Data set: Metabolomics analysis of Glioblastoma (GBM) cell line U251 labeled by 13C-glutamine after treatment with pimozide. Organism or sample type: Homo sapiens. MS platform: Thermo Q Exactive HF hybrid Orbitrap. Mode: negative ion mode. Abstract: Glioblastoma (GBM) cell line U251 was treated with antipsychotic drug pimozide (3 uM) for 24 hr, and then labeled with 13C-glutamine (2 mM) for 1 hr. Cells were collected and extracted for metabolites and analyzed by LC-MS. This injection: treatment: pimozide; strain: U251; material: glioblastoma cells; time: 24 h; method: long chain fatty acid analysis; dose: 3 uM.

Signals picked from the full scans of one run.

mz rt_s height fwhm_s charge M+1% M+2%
337.030 1223 9.9e4 80 - - -
358.995 1223 9.9e4 80 - - -
201.958 1223 9.6e4 7 - - -
664.311 1223 3.2e5 2 1 30 10
226.995 1223 1.8e5 79 - - -
387.030 1223 8.8e4 80 - - -
291.008 1223 2.3e5 79 - - -
373.012 1223 1.4e5 80 - - -
355.022 1224 1.4e5 80 - - -
194.989 1224 9.8e4 79 - - -
247.001 1224 9.4e4 79 - - -
341.005 1224 1.6e5 80 1 11 -
319.003 1224 9.1e4 79 - - -
264.992 1224 9.0e4 80 - - -
218.989 1224 8.8e4 80 - - -
391.001 1224 1.0e5 80 - - -
606.559 1228 3.7e5 3 1 42 11
626.549 1228 3.1e5 4 1 40 9
677.548 1228 1.7e5 4 - - -
599.530 1228 1.6e5 3 - - -
239.060 1230 1.8e5 3 - - -
793.505 1231 9.9e4 7 - - -
743.489 1235 1.8e5 9 1 45 -
651.522 1240 1.1e5 7 1 40 -
637.507 1240 1.0e5 6 1 40 19
748.390 1245 1.6e5 2 1 37 13
734.374 1245 1.0e5 2 1 38 13
423.421 1253 1.4e5 2 1 30 -
795.521 1255 3.8e5 3 - - -
771.522 1256 5.1e5 3 1 45 15
741.323 1256 4.0e5 2 1 34 10
745.504 1256 2.2e5 3 1 46 13
796.524 1256 1.7e5 3 - - -
797.535 1256 1.9e5 3 1 38 11
738.348 1256 1.7e5 3 1 36 12
714.304 1256 1.5e5 2 1 31 44
724.333 1256 1.0e5 2 1 34 11
692.343 1258 1.2e5 2 1 30 11
255.233 1301 9.5e4 17 1 19 -
738.348 1308 1.2e5 1 1 32 11
255.233 1308 1.0e5 1 1 18 -
